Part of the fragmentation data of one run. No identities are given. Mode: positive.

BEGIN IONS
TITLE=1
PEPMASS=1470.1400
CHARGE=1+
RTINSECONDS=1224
734.5883 72
735.5814 100
736.5710 50
748.6205 10
749.5938 16
750.6957 7
917.5887 4
918.6499 7
919.6344 3
1411.1821 6
END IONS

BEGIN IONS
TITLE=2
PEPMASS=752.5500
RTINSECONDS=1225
267.3049 4
361.3212 7
362.3006 12
363.2460 10
364.2779 69
365.2426 100
366.2528 42
387.3035 25
388.3005 57
389.2851 46
390.2786 25
391.2855 48
392.3270 19
610.7180 3
611.5801 8
693.6306 9
709.4730 10
734.5001 57
END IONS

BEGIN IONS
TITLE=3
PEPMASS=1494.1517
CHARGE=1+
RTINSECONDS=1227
734.5902 96
748.6099 14
760.5833 100
774.7106 14
917.6125 6
943.6581 5
1435.1184 5
END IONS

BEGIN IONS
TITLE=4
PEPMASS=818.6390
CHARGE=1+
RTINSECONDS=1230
184.0909 79
480.4673 3
578.4075 11
619.7468 3
633.6923 8
677.6398 17
758.7539 2
759.8765 8
760.7160 100
END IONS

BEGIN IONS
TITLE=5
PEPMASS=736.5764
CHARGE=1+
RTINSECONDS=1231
184.0737 100
185.0773 26
186.0781 11
END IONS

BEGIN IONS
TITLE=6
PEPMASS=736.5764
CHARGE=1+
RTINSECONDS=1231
184.0782 100
185.0594 29
186.0681 11
END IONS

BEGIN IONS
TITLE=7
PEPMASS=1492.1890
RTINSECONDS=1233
713.8481 2
730.8621 7
731.6975 56
732.6562 54
745.5596 3
746.7436 3
760.0641 10
760.6975 80
761.6602 70
774.7659 11
775.7510 7
914.7473 3
943.6399 94
944.7056 100
1433.0880 3
END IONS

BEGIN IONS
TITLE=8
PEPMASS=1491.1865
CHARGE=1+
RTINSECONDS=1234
713.6835 2
730.7687 11
731.6366 55
745.6432 4
760.6189 90
761.7119 3
774.7197 12
941.9216 2
943.0314 15
943.7126 100
END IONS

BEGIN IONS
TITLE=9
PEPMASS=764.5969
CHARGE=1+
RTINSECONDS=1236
184.0737 100
185.0773 45
186.0781 49
187.0815 11
END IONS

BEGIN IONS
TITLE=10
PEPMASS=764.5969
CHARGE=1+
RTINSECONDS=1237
184.0300 100
185.0578 45
186.0346 51
187.0534 11
705.5776 2
END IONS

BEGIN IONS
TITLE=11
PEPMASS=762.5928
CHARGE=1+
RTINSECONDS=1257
184.0739 100
185.0775 23
186.0782 8
END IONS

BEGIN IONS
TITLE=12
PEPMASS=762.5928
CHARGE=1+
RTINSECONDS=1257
184.0618 100
185.0650 22
186.0491 7
441.2848 3
506.3330 5
718.6922 2
719.5590 4
END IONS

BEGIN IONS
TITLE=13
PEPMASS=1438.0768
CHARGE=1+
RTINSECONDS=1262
577.2030 8
578.5709 13
579.8419 15
717.7742 43
718.4376 32
719.7805 100
720.6116 5
1101.1594 9
END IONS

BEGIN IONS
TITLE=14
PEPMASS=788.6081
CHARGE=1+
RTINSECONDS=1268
184.0898 100
185.0874 25
186.0865 7
441.4097 2
506.4641 4
END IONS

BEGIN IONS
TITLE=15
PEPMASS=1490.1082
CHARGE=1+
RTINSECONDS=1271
557.3621 5
603.5677 11
604.5804 95
605.3055 40
704.5549 43
719.7241 15
729.9318 13
734.7393 31
745.2854 100
746.5389 39
769.4973 61
1197.8899 33
1427.7054 17
END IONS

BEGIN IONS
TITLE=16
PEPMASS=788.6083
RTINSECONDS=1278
184.0738 100
185.0774 18
186.0782 6
506.2627 2
END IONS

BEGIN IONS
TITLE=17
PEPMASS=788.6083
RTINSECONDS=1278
184.0598 100
185.0430 21
186.0367 6
441.2722 5
506.2838 13
744.4961 6
745.5270 10
END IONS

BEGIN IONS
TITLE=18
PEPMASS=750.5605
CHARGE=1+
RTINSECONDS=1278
184.0373 100
185.0486 27
186.0354 6
359.3426 3
364.3338 10
386.2435 4
387.3235 6
390.2480 3
392.3185 12
603.8157 2
608.5232 2
609.7292 4
625.5773 17
626.5725 29
627.5896 2
663.4738 9
705.6215 3
706.5373 27
707.5790 24
732.5728 3
END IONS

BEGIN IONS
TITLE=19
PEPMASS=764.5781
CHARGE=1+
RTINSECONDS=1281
184.0865 3
361.3275 2
378.3042 100
387.3199 51
404.3143 11
623.6185 3
663.5565 2
746.6161 15
END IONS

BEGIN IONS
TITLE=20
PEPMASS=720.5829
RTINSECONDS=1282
184.0195 100
185.0244 31
186.0440 11
478.3536 3
479.3278 4
480.3230 4
481.3911 2
END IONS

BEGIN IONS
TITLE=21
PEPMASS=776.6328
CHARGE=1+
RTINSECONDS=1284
184.0737 100
185.0774 23
186.0780 10
END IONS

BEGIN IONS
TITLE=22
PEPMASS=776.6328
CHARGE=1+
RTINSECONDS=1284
184.0535 100
185.0925 26
186.1283 9
385.3631 8
392.3405 19
635.7349 2
652.6956 5
732.6200 3
733.6314 8
758.5786 3
END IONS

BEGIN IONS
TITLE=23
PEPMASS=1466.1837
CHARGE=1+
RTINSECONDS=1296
719.7438 7
720.6864 100
721.6792 52
722.7640 24
734.6884 11
735.6735 4
736.7450 3
744.6663 23
745.7269 36
746.6770 81
758.6516 4
759.6828 7
760.7203 14
903.6650 7
927.6792 3
928.7059 6
929.7837 8
1406.4393 3
1407.1771 6
END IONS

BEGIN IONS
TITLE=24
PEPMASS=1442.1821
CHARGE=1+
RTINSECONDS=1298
720.5824 60
721.6517 100
722.6060 60
734.6623 12
735.6973 17
736.6434 8
806.8363 2
903.6844 3
904.6704 11
905.7369 5
1382.4619 2
1383.2397 7
END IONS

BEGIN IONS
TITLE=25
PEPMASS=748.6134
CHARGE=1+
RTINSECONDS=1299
184.0511 100
185.0551 28
186.0817 12
386.3254 2
483.4266 2
607.5801 5
705.4949 38
END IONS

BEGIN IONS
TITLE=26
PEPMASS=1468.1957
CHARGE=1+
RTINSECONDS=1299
720.7554 61
721.7007 94
722.6842 47
734.7091 7
735.6930 15
736.8317 5
745.9928 7
746.7111 58
747.7112 100
748.7058 62
760.5220 7
761.6691 14
762.7109 9
903.7469 3
904.8203 7
905.8068 3
929.4130 3
930.7369 10
931.7979 7
1409.1289 14
END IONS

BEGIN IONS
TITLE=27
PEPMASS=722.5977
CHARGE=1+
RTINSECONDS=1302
184.0737 100
185.0773 26
186.0781 11
END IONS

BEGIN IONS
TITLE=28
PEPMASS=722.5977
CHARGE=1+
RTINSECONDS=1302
184.0486 100
185.0490 28
186.0463 14
705.5226 3
END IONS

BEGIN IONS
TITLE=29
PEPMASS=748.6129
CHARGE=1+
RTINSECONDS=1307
184.0438 100
185.0459 27
186.0554 13
END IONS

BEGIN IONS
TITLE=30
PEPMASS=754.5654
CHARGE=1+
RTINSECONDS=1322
361.3055 18
362.3117 31
363.3088 18
391.7264 2
392.3527 69
393.3399 100
394.3293 63
613.6602 9
695.4899 8
710.6451 2
711.5778 7
736.5691 38
END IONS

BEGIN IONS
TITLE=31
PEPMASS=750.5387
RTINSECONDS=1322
95.0857 5
97.1013 3
109.1014 4
120.9663 31
121.1015 4
135.1172 3
145.9980 10
164.0087 77
184.0736 7
185.0776 3
186.0782 2
265.2534 4
287.2741 3
305.2845 12
412.2593 6
441.2386 18
443.2542 4
587.5410 30
609.5229 25
627.5336 3
707.5001 100
750.5417 29
END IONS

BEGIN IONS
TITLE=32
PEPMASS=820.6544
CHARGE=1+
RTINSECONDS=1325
184.0848 6
633.6597 2
635.7239 15
679.7388 17
759.8477 4
760.8322 15
761.7464 53
762.7134 100
776.7100 3
802.9048 8
END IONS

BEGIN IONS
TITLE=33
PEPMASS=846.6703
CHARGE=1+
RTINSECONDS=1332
184.0656 17
661.6315 35
684.7245 3
705.6084 8
788.6077 100
END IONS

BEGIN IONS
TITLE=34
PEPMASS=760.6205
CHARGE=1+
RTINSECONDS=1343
184.0674 100
185.0665 13
END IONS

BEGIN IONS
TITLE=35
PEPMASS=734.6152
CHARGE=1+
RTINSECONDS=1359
184.0815 18
493.3347 3
494.3740 4
537.7137 2
555.5533 4
593.6343 100
614.5569 5
636.6430 13
END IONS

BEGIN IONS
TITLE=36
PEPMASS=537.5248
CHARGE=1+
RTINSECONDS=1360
123.1044 8
127.0707 17
139.1606 3
141.1594 15
151.1589 4
155.1565 24
165.1775 3
169.1453 21
221.2186 3
225.1429 30
239.1973 14
257.3224 4
281.3297 100
282.3538 3
295.2207 2
297.3252 37
309.2618 3
504.2714 3
519.5669 8
520.3063 5
END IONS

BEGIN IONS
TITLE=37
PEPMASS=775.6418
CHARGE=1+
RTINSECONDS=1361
184.0445 46
185.1089 6
386.3518 3
414.3721 5
590.7039 2
613.6865 4
632.6848 15
633.6461 29
634.7570 100
650.6487 40
651.6733 42
652.6293 6
677.7106 30
715.7009 3
716.7173 16
717.6895 46
731.6794 4
732.7324 19
733.6533 16
756.8190 5
757.8507 5
758.6487 3
END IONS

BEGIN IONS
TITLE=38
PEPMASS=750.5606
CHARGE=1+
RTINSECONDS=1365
184.0300 79
185.0334 18
186.0266 6
364.2701 6
387.4181 3
390.3323 4
392.2659 2
412.3655 3
414.2610 5
457.2189 2
603.8149 4
604.7471 3
609.6817 17
625.7181 18
626.6940 21
627.6585 2
652.5952 3
663.4566 5
690.6559 2
707.5194 100
708.3950 4
732.7206 4
END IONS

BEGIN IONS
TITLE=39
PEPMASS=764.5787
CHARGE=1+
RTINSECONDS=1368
95.0857 3
120.9665 9
146.9822 10
164.0089 14
250.2536 12
251.2576 3
262.2538 100
263.2572 26
264.2692 7
279.2697 3
280.2643 11
281.2675 3
340.3588 3
481.2696 3
586.5920 3
602.5720 3
619.5687 3
623.5386 2
624.5442 2
640.5934 3
721.5161 6
722.5186 6
END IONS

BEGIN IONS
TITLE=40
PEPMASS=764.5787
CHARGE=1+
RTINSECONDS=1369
262.2762 91
263.2635 22
264.3015 6
340.4117 4
386.2692 6
572.5736 4
573.7719 3
584.0368 13
584.6580 100
585.6395 65
586.7161 17
587.7659 11
602.6590 37
603.6244 26
619.7032 4
623.7142 5
624.6033 4
640.6703 18
641.6509 55
721.5775 77
722.5765 58
746.6384 4
END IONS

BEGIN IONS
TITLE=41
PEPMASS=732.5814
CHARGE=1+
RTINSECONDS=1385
184.1505 3
340.3961 3
364.3061 82
365.3112 100
366.2935 58
367.3466 22
368.3357 40
369.3777 29
392.4033 6
393.3516 9
394.3511 6
591.5064 3
713.7566 4
714.6448 39
END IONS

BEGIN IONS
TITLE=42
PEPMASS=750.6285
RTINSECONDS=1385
184.0737 100
185.0772 28
186.0780 11
750.6360 3
END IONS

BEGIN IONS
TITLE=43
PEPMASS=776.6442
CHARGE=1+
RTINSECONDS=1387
184.0493 100
185.0289 22
186.0581 5
END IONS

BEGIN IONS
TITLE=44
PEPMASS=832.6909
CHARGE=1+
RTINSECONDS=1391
184.0794 3
387.3324 29
392.3424 5
418.3397 4
446.3119 100
589.9063 3
590.7374 3
633.7930 6
647.7207 15
691.6077 24
730.0446 3
730.8433 23
731.6008 48
773.9019 13
774.6179 52
775.6647 5
788.6453 16
789.5971 19
790.7899 3
814.5167 15
815.2506 3
815.8611 4
END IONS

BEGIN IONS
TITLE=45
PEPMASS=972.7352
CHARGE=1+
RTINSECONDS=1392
264.0974 3
362.2620 3
368.2024 3
370.1406 2
440.2004 3
563.5733 2
570.4277 3
612.5242 5
630.7409 30
666.5333 5
688.4170 3
705.7723 2
738.8541 5
787.8390 4
809.5062 3
887.5634 3
911.6415 2
912.5396 7
926.5130 5
953.7487 6
954.7536 62
972.7277 100
END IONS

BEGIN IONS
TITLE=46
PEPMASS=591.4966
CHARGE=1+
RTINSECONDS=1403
169.0627 2
183.1319 1
253.3072 2
265.0597 1
279.2322 8
291.3264 1
307.3114 2
309.3748 3
313.3158 18
323.3865 2
335.2736 36
341.2590 1
363.2358 2
563.8447 2
572.6867 1
573.7250 5
574.5189 7
580.4727 1
591.4911 100
END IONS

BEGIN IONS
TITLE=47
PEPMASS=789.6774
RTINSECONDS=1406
184.0613 100
185.0715 21
186.0437 7
770.7029 8
771.7597 17
END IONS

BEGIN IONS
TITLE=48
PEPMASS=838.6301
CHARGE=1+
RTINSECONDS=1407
146.9823 100
467.2545 4
633.5838 41
652.6017 2
653.6065 9
654.6092 29
655.5626 56
778.6019 12
779.5569 18
838.6328 7
END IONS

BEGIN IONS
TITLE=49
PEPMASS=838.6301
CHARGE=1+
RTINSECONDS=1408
655.6240 14
777.7346 5
778.6965 26
779.8388 100
END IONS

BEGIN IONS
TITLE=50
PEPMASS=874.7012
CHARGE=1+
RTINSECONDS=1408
689.6352 100
691.7443 3
733.7043 12
814.6059 3
815.6533 11
844.5173 3
END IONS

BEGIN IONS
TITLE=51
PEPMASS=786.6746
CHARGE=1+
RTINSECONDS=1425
184.0694 15
604.5438 2
605.7527 7
606.7380 16
645.5938 13
766.9979 5
768.6923 100
769.5957 2
END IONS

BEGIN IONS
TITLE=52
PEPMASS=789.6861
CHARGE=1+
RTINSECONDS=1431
184.0223 100
185.0390 2
648.7155 6
771.7138 7
END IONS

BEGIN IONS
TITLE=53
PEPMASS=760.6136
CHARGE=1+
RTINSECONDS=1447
184.0627 30
295.3104 3
364.3263 26
365.3124 29
366.3262 14
367.3832 20
368.3970 38
369.3661 21
390.4443 3
391.3752 5
392.3644 75
393.3494 100
394.3596 61
395.3834 8
396.4147 13
397.4337 10
420.3366 6
421.5126 13
422.3642 9
619.6573 19
741.8250 12
742.7064 48
END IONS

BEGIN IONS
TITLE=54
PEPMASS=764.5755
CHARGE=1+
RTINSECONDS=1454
184.0831 14
495.4415 35
496.4158 14
497.3779 8
617.6519 14
620.8039 8
621.7267 28
622.7944 21
623.6970 75
639.7051 10
640.6724 100
643.6733 39
644.6625 47
663.5313 11
665.6868 58
666.7200 88
703.6480 11
721.6577 24
745.6470 41
746.6226 52
747.5194 8
748.5875 8
END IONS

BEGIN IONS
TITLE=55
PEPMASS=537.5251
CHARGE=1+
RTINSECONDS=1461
111.1347 2
113.0986 13
123.0939 8
125.1412 3
127.1122 19
137.0380 9
141.1746 30
151.1849 6
155.1095 33
165.1715 6
169.1720 22
179.1996 3
183.2127 10
193.2238 2
221.2055 3
225.1862 40
239.2609 25
257.2892 8
263.2625 36
281.1822 100
297.2802 50
463.3763 2
END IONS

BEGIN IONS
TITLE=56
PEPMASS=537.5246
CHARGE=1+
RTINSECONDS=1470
99.1268 13
113.1355 10
123.1363 9
127.0862 17
141.0485 18
151.0869 6
155.1162 26
165.1770 3
169.1036 17
179.1225 3
183.1372 10
225.1422 39
239.2690 17
263.2246 25
269.2799 3
279.1049 3
281.2451 100
297.2230 36
299.2476 9
503.9517 5
519.4094 15
520.1589 7
END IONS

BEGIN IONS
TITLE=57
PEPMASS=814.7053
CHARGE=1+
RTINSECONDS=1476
146.9548 3
148.1956 4
164.8729 4
182.8647 4
184.0737 100
206.8955 3
231.0623 4
247.7889 4
261.2933 4
264.2695 22
265.2722 15
266.2763 9
283.2846 7
324.0175 4
419.1768 3
448.9207 3
450.4101 4
457.6533 3
459.4510 3
605.5666 3
708.9927 4
721.5097 5
END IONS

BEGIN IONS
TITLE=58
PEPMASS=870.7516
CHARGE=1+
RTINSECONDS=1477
184.0689 8
632.6829 19
650.6721 9
794.7386 100
810.7852 2
812.5706 38
END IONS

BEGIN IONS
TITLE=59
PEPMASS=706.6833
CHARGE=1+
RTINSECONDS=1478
91.8910 6
184.0737 100
208.8771 5
260.2171 6
264.3168 6
313.8007 5
314.8493 6
315.3243 6
324.0143 6
374.2651 5
415.8378 6
458.4540 6
505.7566 6
562.2944 6
580.3660 15
609.2419 5
621.6883 6
END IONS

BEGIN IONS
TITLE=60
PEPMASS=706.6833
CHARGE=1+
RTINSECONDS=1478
184.0617 90
240.1008 12
356.3301 31
388.4066 11
433.4435 18
512.6553 9
565.6620 31
579.3242 23
580.5020 100
595.3697 9
601.5468 14
606.6232 16
613.5641 13
618.6603 9
624.9256 17
630.5759 31
646.7128 11
648.1194 24
648.7613 42
662.7025 11
688.6965 76
691.4021 14
END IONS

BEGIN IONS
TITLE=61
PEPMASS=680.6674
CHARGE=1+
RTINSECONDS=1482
267.2591 10
293.1852 12
325.3852 12
413.4327 10
422.4747 13
438.6883 7
441.2780 8
455.4561 7
484.5481 12
512.2233 13
559.5796 7
576.6146 15
580.4709 12
593.5435 25
604.7320 91
620.4050 37
622.6437 52
644.9088 19
659.2267 14
661.8058 18
662.9230 100
663.6155 50
END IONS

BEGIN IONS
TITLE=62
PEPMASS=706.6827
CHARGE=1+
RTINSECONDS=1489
141.9073 4
142.1326 4
142.9486 5
145.8680 4
149.9909 4
184.0736 100
192.7726 4
253.7950 4
257.7217 4
261.2851 4
305.8619 4
322.8302 4
324.0594 4
363.7690 4
456.7975 5
536.0289 5
557.0085 4
562.0445 4
580.3654 9
611.3328 4
673.5911 4
685.0720 4
END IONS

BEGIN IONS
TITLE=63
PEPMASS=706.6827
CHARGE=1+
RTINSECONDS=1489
177.1319 8
184.0823 100
255.1037 6
294.2968 6
308.2947 7
353.3136 6
422.4291 7
450.3110 14
454.2554 8
564.3671 7
565.5732 29
579.6431 27
580.3989 42
610.3394 6
618.4921 7
630.5797 17
646.7289 26
648.7870 16
670.6328 10
679.6531 8
688.6572 94
689.7398 9
END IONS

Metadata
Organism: Homo sapiens
Mass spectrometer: LTQ Orbitrap Velos
Study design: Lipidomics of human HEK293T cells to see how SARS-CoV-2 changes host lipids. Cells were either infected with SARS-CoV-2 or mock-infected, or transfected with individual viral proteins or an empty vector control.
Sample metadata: strain: HEK293T; time: 48 h; material: cells
Dataset: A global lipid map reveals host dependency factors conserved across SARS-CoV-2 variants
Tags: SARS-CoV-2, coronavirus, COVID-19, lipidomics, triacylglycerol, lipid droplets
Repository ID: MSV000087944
